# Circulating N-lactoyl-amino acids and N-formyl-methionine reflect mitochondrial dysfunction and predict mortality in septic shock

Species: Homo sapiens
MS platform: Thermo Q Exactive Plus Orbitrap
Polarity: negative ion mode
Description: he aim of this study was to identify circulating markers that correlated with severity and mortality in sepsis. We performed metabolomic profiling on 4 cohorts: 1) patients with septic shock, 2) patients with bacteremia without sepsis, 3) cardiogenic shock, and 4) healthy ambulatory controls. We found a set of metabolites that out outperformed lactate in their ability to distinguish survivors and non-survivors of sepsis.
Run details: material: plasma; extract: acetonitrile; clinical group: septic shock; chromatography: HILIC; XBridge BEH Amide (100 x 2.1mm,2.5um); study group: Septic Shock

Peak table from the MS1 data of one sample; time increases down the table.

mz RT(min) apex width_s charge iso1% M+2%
73.030 1.45 9.8e5 11 - - -
221.801 1.45 9.6e5 6 - - -
232.059 1.45 8.3e5 5 2 19 -
225.070 1.45 8.1e5 5 2 20 -
158.871 1.45 6.8e5 6 - - -
173.987 1.45 6.5e5 7 - - -
151.040 1.45 6.3e5 5 - - -
295.228 1.45 5.8e5 5 - - -
225.060 1.45 5.5e5 5 - - -
160.868 1.45 5.4e5 6 - - -
293.212 1.45 4.6e5 5 - - -
183.103 1.45 3.9e5 5 - - -
269.212 1.45 3.9e5 7 - - -
207.012 1.45 3.5e5 5 - - -
419.208 1.45 3.5e5 5 - - -
134.865 1.45 3.3e5 6 - - -
258.044 1.45 3.2e5 6 - - -
283.957 1.45 3.2e5 5 - - -
126.017 1.45 2.8e5 11 - - -
130.066 1.45 1.4e5 5 - - -
223.134 1.45 8.0e4 5 - - -
188.002 1.47 1.0e6 6 - - -
142.051 1.47 8.4e5 5 - - -
155.874 1.47 4.3e5 5 - - -
892.608 1.47 4.2e5 6 1 59 30
480.279 1.47 3.7e5 6 1 31 -
181.135 1.47 3.3e5 4 - - -
329.176 1.47 3.0e5 6 - - -
852.613 1.47 2.4e5 5 1 50 -
267.197 1.47 2.0e5 8 - - -
423.240 1.47 1.6e5 14 - - -
149.133 1.47 1.5e5 5 - - -
291.196 1.47 9.3e4 5 - - -
265.075 1.47 9.2e4 18 - - -
99.009 1.47 8.6e4 7 - - -
866.591 1.49 9.7e5 6 1 52 -
271.228 1.49 5.2e5 7 1 20 -
838.561 1.49 4.5e5 6 1 55 -
331.192 1.49 3.7e5 6 - - -
181.992 1.49 3.4e5 7 - - -
309.171 1.49 2.6e5 7 - - -
245.093 1.49 2.0e5 6 - - -
243.197 1.49 1.9e5 9 - - -
826.598 1.49 1.7e5 5 - - -
269.140 1.49 1.5e5 7 - - -
278.013 1.49 1.2e5 9 - - -
851.595 1.49 1.2e5 7 - - -
361.202 1.49 8.0e4 5 - - -
93.512 1.49 7.5e4 5 - - -
471.348 1.49 5.5e4 8 - - -
122.025 1.49 5.4e4 71 - - -
149.097 1.49 4.3e4 5 - - -
593.479 1.51 7.4e5 8 1 40 -
236.105 1.51 7.3e5 6 - - -
157.087 1.51 7.3e5 7 - - -
221.155 1.51 5.5e5 8 1 14 -
772.529 1.51 5.4e5 6 1 52 -
241.181 1.51 4.9e5 7 - - -
823.561 1.51 3.5e5 7 - - -
162.020 1.51 3.3e5 7 - - -
573.453 1.51 3.3e5 8 1 39 -
575.469 1.51 2.7e5 8 - - -
192.981 1.51 2.4e5 8 - - -
220.147 1.51 2.1e5 6 - - -
173.072 1.51 2.1e5 12 - - -
404.208 1.51 2.0e5 6 - - -
473.364 1.51 1.6e5 6 - - -
482.295 1.51 1.2e5 6 - - -
577.484 1.51 1.2e5 8 - - -
181.124 1.51 1.1e5 9 - - -
152.986 1.51 8.6e4 9 - - -
287.223 1.51 8.1e4 11 - - -
589.448 1.51 7.8e4 5 - - -
140.035 1.51 7.7e4 7 - - -
300.638 1.51 7.2e4 6 - - -
265.181 1.51 5.5e4 6 - - -
445.332 1.53 6.7e5 6 1 32 -
774.544 1.53 5.7e5 5 1 50 -
239.165 1.53 4.8e5 6 - - -
595.495 1.53 4.3e5 8 1 45 -
591.463 1.53 3.2e5 7 1 45 -
431.317 1.53 3.2e5 9 1 28 -
177.982 1.53 3.1e5 7 - - -
776.559 1.53 2.7e5 5 - - -
814.561 1.53 2.6e5 6 1 49 -
191.108 1.53 2.6e5 11 - - -
788.522 1.53 2.4e5 5 - - -
825.578 1.53 2.1e5 8 - - -
147.118 1.53 2.0e5 8 - - -
519.406 1.53 1.5e5 6 - - -
293.630 1.53 1.3e5 5 - - -
830.591 1.53 1.2e5 6 - - -
443.317 1.53 1.1e5 6 - - -
165.019 1.53 1.0e5 9 - - -
493.390 1.53 1.0e5 6 - - -
491.375 1.53 8.6e4 6 - - -
93.848 1.53 8.1e4 8 - - -
197.049 1.53 7.8e4 8 - - -
571.437 1.53 7.8e4 6 - - -
148.924 1.53 7.5e4 8 - - -
